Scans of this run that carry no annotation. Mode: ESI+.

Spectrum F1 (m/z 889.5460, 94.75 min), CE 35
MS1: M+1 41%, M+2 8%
551.3987[48] / 552.3904[20] / 579.3978[2] / 583.4000[3] / 584.4157[2] / 610.5526[10]
611.3334[100] / 612.4332[43] / 861.6693[16] / 862.6799[11]

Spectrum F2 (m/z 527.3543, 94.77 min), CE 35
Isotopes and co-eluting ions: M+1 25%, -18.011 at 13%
230.9946[3] / 233.2799[3] / 241.0933[2] / 257.1951[2] / 269.2177[3] / 271.2251[5]
317.2986[2] / 319.2900[3] / 329.2404[2] / 341.1830[3] / 343.0976[4] / 349.1245[3]
355.3301[2] / 357.3333[5] / 368.2437[5] / 369.4233[7] / 382.3803[2] / 383.4240[10]
385.3672[2] / 399.4824[5] / 401.3923[6] / 411.4957[2] / 429.4465[2] / 439.3758[4]
457.6511[2] / 467.4346[100] / 471.5203[2] / 484.7926[7] / 485.4393[54] / 499.5115[7]
508.8541[7] / 509.5490[14]

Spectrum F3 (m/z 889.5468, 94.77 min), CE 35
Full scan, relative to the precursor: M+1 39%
550.3386[7] / 551.3423[51] / 579.4297[3] / 583.4206[5] / 609.5606[3] / 610.5961[26]
611.4514[100] / 860.7789[3] / 861.6744[21]

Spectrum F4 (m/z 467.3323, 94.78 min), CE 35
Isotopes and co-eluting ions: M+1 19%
217.1042[9] / 221.0620[7] / 242.8152[22] / 253.1222[9] / 255.0516[20] / 257.2426[22]
259.1643[9] / 269.2265[12] / 271.1790[20] / 281.2201[10] / 283.1753[17] / 285.2106[12]
297.2540[10] / 301.1563[11] / 313.1532[12] / 315.2860[7] / 317.3350[9] / 325.3764[11]
327.3125[16] / 339.3206[20] / 341.3687[42] / 343.2615[9] / 351.3298[8] / 354.7701[14]
355.3756[44] / 368.3460[37] / 369.3243[100] / 379.1654[9] / 382.3583[27] / 396.4118[10]
411.3395[12] / 425.3980[19] / 437.5357[9] / 438.8610[13] / 439.4870[66] / 449.4250[44]

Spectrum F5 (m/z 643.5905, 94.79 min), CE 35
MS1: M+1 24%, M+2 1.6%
202.0844[6] / 228.0837[8] / 308.0515[8] / 317.3471[8] / 334.4005[8] / 335.3718[15]
354.1354[6] / 379.6716[10] / 387.0942[20] / 406.2017[16] / 410.0859[10] / 467.0164[6]
480.5690[8] / 487.0314[5] / 507.3857[10] / 508.3258[10] / 513.0730[12] / 519.7693[8]
529.7397[10] / 545.3692[20] / 556.4055[12] / 575.7968[10] / 586.9271[8] / 597.0893[13]
602.3066[11] / 607.6306[8] / 619.7295[9] / 625.2820[100] / 626.0612[24]

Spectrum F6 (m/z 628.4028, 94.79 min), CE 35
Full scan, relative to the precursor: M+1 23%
375.4626[2] / 467.6780[3] / 508.1247[8] / 508.7305[12] / 526.5495[19] / 543.6975[2]
568.3033[100] / 585.8896[4] / 586.5039[23] / 610.4996[17] / 611.3673[4]

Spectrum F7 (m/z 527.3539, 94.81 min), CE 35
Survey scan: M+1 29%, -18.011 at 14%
243.1625[3] / 253.2558[3] / 269.0972[3] / 271.2678[3] / 273.2928[3] / 283.2794[3]
285.1834[2] / 299.1664[3] / 319.2845[4] / 331.2676[2] / 341.0259[4] / 345.2231[4]
347.4272[2] / 357.3162[2] / 369.3693[6] / 373.3030[2] / 382.2912[2] / 383.3103[7]
397.4578[5] / 399.2991[3] / 401.3331[5] / 425.3960[2] / 429.3884[4] / 439.4381[5]
457.5291[3] / 467.5112[100] / 469.5405[3] / 484.4218[2] / 485.4606[47] / 499.5345[4]
509.5228[17]

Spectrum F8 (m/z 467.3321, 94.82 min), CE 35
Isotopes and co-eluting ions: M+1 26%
231.1626[13] / 243.2239[20] / 253.2368[13] / 255.2390[13] / 257.2577[28] / 269.1699[18]
271.1897[38] / 283.2589[17] / 285.1959[30] / 289.3463[12] / 299.1875[12] / 301.2191[11]
313.3801[13] / 325.3266[22] / 327.3175[21] / 329.3472[13] / 339.3320[15] / 340.2256[11]
341.3268[55] / 343.3373[12] / 351.3405[13] / 353.3711[20] / 354.3525[11] / 355.3689[48]
367.3454[30] / 368.3254[37] / 369.3369[100] / 381.4040[16] / 382.3452[33] / 383.3587[73]
396.3709[14] / 397.4013[27] / 411.4655[10] / 425.4642[23] / 439.4644[81] / 449.4090[81]

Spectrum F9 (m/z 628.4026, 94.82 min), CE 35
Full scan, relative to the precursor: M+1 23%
426.4080[2] / 466.5724[3] / 508.4293[12] / 509.4699[3] / 526.5280[20] / 568.4296[100]
586.4051[32] / 598.7570[2] / 610.1758[8]

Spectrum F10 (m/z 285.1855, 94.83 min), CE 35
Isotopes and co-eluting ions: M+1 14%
109.0049[4] / 126.9854[7] / 130.1137[5] / 131.0790[17] / 141.0939[5] / 143.1255[4]
145.0424[7] / 155.0352[4] / 156.1185[4] / 156.9906[15] / 158.1098[6] / 158.9961[100]
160.0865[7] / 161.1129[5] / 168.1238[5] / 169.0956[10] / 170.0870[4] / 171.0638[6]
172.1127[4] / 173.0587[8] / 175.1301[4] / 182.1372[5] / 183.0939[8] / 184.0915[9]
185.0444[19] / 186.0905[38] / 187.0575[65] / 199.0573[12] / 200.0907[13] / 201.1201[9]
242.2162[6] / 243.1980[44] / 256.1812[46] / 257.2689[27] / 266.2382[45] / 267.2293[29]

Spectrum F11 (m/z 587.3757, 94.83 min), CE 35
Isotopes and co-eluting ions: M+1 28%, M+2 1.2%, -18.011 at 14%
229.0516[3] / 259.0782[5] / 274.3152[3] / 275.0772[4] / 306.9418[3] / 331.2036[3]
343.2421[6] / 345.3870[7] / 349.2035[4] / 361.3740[5] / 368.8539[5] / 387.3590[6]
399.1321[3] / 401.1947[3] / 417.0067[4] / 435.3421[4] / 457.5600[4] / 459.2822[12]
467.4384[56] / 471.2958[7] / 485.4966[66] / 498.5721[7] / 499.5864[14] / 509.5540[7]
512.4588[5] / 526.4610[31] / 527.4697[100] / 529.4188[5] / 540.5096[4] / 544.7502[26]
545.5132[15] / 551.3408[9] / 555.3644[7] / 559.5648[10] / 568.6176[33] / 569.5715[31]

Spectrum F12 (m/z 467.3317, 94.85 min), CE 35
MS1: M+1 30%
203.1203[11] / 231.1416[9] / 241.1988[11] / 243.1442[20] / 245.2269[14] / 253.1627[9]
255.1767[20] / 257.2157[30] / 269.2118[22] / 271.1886[19] / 283.2422[15] / 284.2113[11]
285.2280[13] / 297.3301[9] / 299.2134[13] / 301.2774[9] / 313.3328[14] / 315.2951[9]
325.3713[14] / 327.2769[18] / 339.3947[12] / 341.3467[42] / 343.3187[11] / 351.3310[10]
353.2855[13] / 355.2986[48] / 365.3974[10] / 368.2679[34] / 369.3886[100] / 382.3266[24]
383.2871[66] / 396.4319[14] / 397.4825[16] / 411.4942[16] / 438.9861[23] / 449.5071[53]

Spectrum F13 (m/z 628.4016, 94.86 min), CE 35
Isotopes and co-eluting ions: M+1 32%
196.1604[2] / 498.5604[3] / 508.5161[27] / 526.4199[27] / 527.3918[2] / 540.3233[3]
568.4129[100] / 586.4197[36] / 610.2668[9] / 611.1436[4]

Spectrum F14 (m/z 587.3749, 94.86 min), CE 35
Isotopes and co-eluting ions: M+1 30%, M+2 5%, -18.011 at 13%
220.0382[3] / 221.0090[3] / 223.0925[3] / 245.9962[3] / 303.2430[4] / 305.3660[3]
327.2547[3] / 347.1121[4] / 348.1916[3] / 359.4036[5] / 371.3920[8] / 387.3539[9]
393.3834[4] / 428.1749[3] / 449.5208[4] / 457.5182[8] / 467.4113[39] / 475.6998[3]
484.4194[3] / 485.4802[52] / 491.2583[3] / 501.3245[3] / 503.4172[3] / 504.0859[3]
508.8873[3] / 509.6005[5] / 513.2918[4] / 526.4238[38] / 527.3876[100] / 543.1313[6]
544.4953[14] / 545.3808[22] / 551.3715[3] / 559.7574[8] / 568.4490[16] / 569.4738[34]

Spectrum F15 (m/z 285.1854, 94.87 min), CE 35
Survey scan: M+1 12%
109.0354[4] / 117.0398[4] / 126.9903[7] / 131.0147[17] / 141.0374[5] / 142.9616[5]
145.0898[6] / 155.1140[5] / 156.0999[4] / 157.0765[12] / 158.1496[8] / 158.9882[100]
168.0483[5] / 169.0929[9] / 170.0912[3] / 171.0611[5] / 172.0538[5] / 173.0045[6]
182.0807[4] / 183.0392[7] / 184.0840[8] / 185.0848[20] / 186.0336[33] / 187.0247[65]
197.2479[4] / 198.1819[4] / 199.0679[12] / 200.0511[14] / 201.1173[10] / 213.1593[3]
242.2507[6] / 243.2091[38] / 256.2250[37] / 257.2205[27] / 266.2258[46] / 267.2672[30]

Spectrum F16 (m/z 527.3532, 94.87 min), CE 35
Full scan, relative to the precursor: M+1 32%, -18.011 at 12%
205.0338[2] / 206.1009[2] / 243.1076[5] / 244.2221[4] / 245.2051[3] / 257.0948[3]
267.1937[3] / 269.3148[3] / 270.2242[4] / 271.2386[8] / 281.9856[3] / 339.2025[4]
350.6817[3] / 355.3931[3] / 356.2985[5] / 359.3761[3] / 362.2571[4] / 369.4233[6]
370.3209[8] / 382.3034[5] / 384.3910[4] / 397.4003[3] / 398.3330[3] / 429.4625[3]
430.3917[3] / 457.5341[2] / 466.8234[4] / 467.5106[57] / 468.4608[100] / 484.5459[4]
485.4937[22] / 486.5066[48] / 499.5495[3] / 500.5838[7] / 509.5817[7] / 510.5673[22]

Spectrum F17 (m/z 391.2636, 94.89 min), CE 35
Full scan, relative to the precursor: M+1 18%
275.1874[7] / 277.1509[17] / 345.3837[2] / 373.3020[100]

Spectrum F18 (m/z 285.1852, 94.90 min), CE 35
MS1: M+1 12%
107.0315[4] / 109.0159[6] / 116.9315[4] / 127.0247[7] / 129.0074[3] / 131.0394[14]
141.0024[7] / 143.0734[3] / 144.1260[3] / 144.9819[6] / 155.1047[5] / 156.0857[5]
157.0030[16] / 158.9238[100] / 160.1207[4] / 161.1160[5] / 168.0346[4] / 169.0457[11]
171.0567[5] / 172.0523[5] / 173.0990[6] / 182.0997[4] / 183.1245[7] / 184.0490[9]
185.0098[14] / 186.0303[27] / 187.0381[67] / 198.1433[4] / 199.0485[13] / 200.0522[12]
201.1193[12] / 243.2491[35] / 256.2354[44] / 257.2292[22] / 266.1736[44] / 267.2070[31]

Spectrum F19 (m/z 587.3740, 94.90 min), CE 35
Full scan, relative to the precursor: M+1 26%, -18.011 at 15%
219.2114[5] / 259.2951[5] / 309.1669[12] / 319.3615[9] / 335.3469[4] / 343.1229[4]
347.3120[6] / 349.3142[11] / 359.4263[4] / 369.2857[5] / 383.3590[15] / 385.8069[4]
397.2111[8] / 399.3762[6] / 406.9115[4] / 415.3965[4] / 417.3710[6] / 420.9247[5]
429.3778[4] / 467.4970[34] / 485.3723[88] / 499.4025[10] / 503.4130[10] / 507.2419[5]
508.5005[4] / 509.4968[4] / 526.4194[35] / 527.4291[100] / 537.3583[4] / 545.1393[44]
551.5197[9] / 559.5146[9] / 568.5400[22] / 569.4731[42] / 570.5783[9] / 573.5493[4]

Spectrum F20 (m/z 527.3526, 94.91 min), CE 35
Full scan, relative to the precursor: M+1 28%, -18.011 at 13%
257.3186[3] / 258.0176[3] / 260.2930[4] / 269.1512[3] / 271.3047[4] / 275.0503[3]
281.2405[4] / 333.3073[3] / 341.0588[5] / 346.8173[3] / 355.3756[3] / 356.4393[3]
359.3426[5] / 361.3083[4] / 368.1987[5] / 369.3354[3] / 370.4489[3] / 372.2511[5]
383.3026[4] / 386.4470[3] / 397.4208[6] / 399.4338[3] / 400.3623[4] / 401.4898[4]
410.7623[3] / 429.2467[7] / 440.3853[6] / 447.2645[4] / 455.5050[4] / 467.4384[51]
468.5456[100] / 479.3779[3] / 485.2437[34] / 486.4152[56] / 509.3583[5] / 510.5063[13]

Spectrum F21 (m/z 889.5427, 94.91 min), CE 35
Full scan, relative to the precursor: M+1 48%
551.3542[36] / 552.3246[13] / 579.3300[3] / 583.4040[2] / 611.2838[100] / 612.4055[30]
861.6867[12] / 862.7858[9]

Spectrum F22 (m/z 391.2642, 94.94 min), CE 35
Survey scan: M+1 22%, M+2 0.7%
275.2642[7] / 277.1975[16] / 373.2742[100]

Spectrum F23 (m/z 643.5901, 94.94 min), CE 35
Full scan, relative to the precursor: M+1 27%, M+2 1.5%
269.0550[40] / 315.2674[49] / 330.2750[36] / 351.8301[24] / 384.1227[34] / 392.7425[34]
399.4030[25] / 410.1475[34] / 418.9524[28] / 459.5336[43] / 470.2804[37] / 477.5558[57]
488.0293[34] / 491.0952[40] / 498.6614[40] / 511.1838[52] / 520.4579[37] / 522.8621[59]
528.0838[42] / 534.7182[21] / 544.9464[71] / 580.4725[24] / 581.3814[34] / 583.3040[60]
586.9460[40] / 597.3146[100] / 600.5436[46] / 601.9858[46] / 620.8159[52] / 622.0308[65]
624.7879[56] / 625.4731[99] / 626.6191[63]

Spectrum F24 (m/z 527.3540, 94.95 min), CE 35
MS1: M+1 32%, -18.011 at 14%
195.1346[4] / 245.0757[2] / 256.0380[2] / 283.2209[3] / 285.2318[2] / 317.3864[2]
341.2401[3] / 354.2419[4] / 358.4243[2] / 368.3154[3] / 369.3476[6] / 370.7624[2]
376.7685[2] / 383.3934[5] / 384.3599[5] / 401.0587[2] / 402.4633[4] / 411.4422[5]
413.1777[3] / 416.4969[2] / 428.2217[4] / 429.2531[6] / 440.6570[5] / 467.4517[70]
468.4821[100] / 482.5610[2] / 484.2418[9] / 485.4340[33] / 486.4705[29] / 492.2643[3]
497.4434[3] / 499.4081[7] / 500.4567[4] / 509.5370[9] / 510.4845[20]

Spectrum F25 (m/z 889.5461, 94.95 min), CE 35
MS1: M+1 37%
550.4858[3] / 551.3818[43] / 552.3358[19] / 579.3787[3] / 583.3314[4] / 610.6111[9]
611.3543[100] / 612.3478[38] / 861.7391[17] / 862.6981[10]

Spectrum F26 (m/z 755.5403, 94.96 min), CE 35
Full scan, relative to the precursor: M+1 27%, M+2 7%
273.9364[21] / 317.3867[12] / 371.3618[12] / 407.3676[32] / 424.6944[37] / 453.2016[12]
529.4720[14] / 548.7847[22] / 574.1548[14] / 575.3352[39] / 616.3655[23] / 624.8531[33]
625.5196[22] / 662.8495[38] / 673.5750[17] / 681.1589[23] / 688.0691[42] / 691.2802[31]
692.8273[19] / 695.0396[20] / 710.5506[26] / 713.0036[29] / 723.6502[19] / 736.6119[67]
737.4951[100]

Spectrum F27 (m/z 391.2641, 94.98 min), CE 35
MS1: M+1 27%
275.2433[7] / 277.2050[17] / 345.2809[2] / 373.3045[100]

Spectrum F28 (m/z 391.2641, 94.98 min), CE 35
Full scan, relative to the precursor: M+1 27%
275.1542[8] / 276.2282[5] / 277.2438[15] / 278.2750[11] / 346.4249[2] / 356.4323[2]
373.3100[69] / 374.3250[100]

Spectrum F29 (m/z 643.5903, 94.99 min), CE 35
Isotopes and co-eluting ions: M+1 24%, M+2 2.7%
184.9298[14] / 193.1991[9] / 321.1829[11] / 337.4001[8] / 339.2458[10] / 356.1202[8]
366.7273[15] / 378.3560[7] / 413.4355[10] / 426.4161[14] / 442.5070[11] / 474.4530[7]
497.6638[11] / 506.1323[11] / 515.1951[21] / 524.7363[7] / 532.3411[15] / 550.5956[11]
555.1763[10] / 564.6693[23] / 569.8214[12] / 574.5909[9] / 580.3945[10] / 585.6194[9]
589.5500[7] / 594.1619[18] / 606.8615[11] / 607.6724[13] / 611.1970[13] / 614.3751[7]
625.3574[100] / 626.2368[46] / 628.5169[13]

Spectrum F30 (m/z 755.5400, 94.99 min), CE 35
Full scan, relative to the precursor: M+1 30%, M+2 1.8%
257.0947[38] / 333.2766[26] / 335.1196[32] / 357.2757[29] / 368.1725[29] / 417.1916[38]
427.4839[27] / 428.1309[49] / 469.2397[30] / 471.4090[35] / 475.4797[32] / 482.3260[32]
497.3017[81] / 499.4054[100] / 509.4762[46] / 511.0419[40] / 566.5622[38] / 583.3937[26]
584.2432[26] / 601.4825[32] / 642.2377[43] / 663.1610[46] / 669.9120[44] / 692.8524[67]
694.9988[26] / 704.9210[29] / 709.0209[58] / 711.5911[31] / 719.2309[32] / 721.4311[43]
722.5187[41] / 736.5479[82] / 737.5427[32]

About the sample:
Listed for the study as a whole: Petroselinum crispum, blank sample
MS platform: LTQ-FT (Thermo Fisher Scientific)
This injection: organism: Petroselinum crispum; cultivar: Paramount; treatment: cultivation shelf grown; tissue: root
Data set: LC-MS analysis of parsley
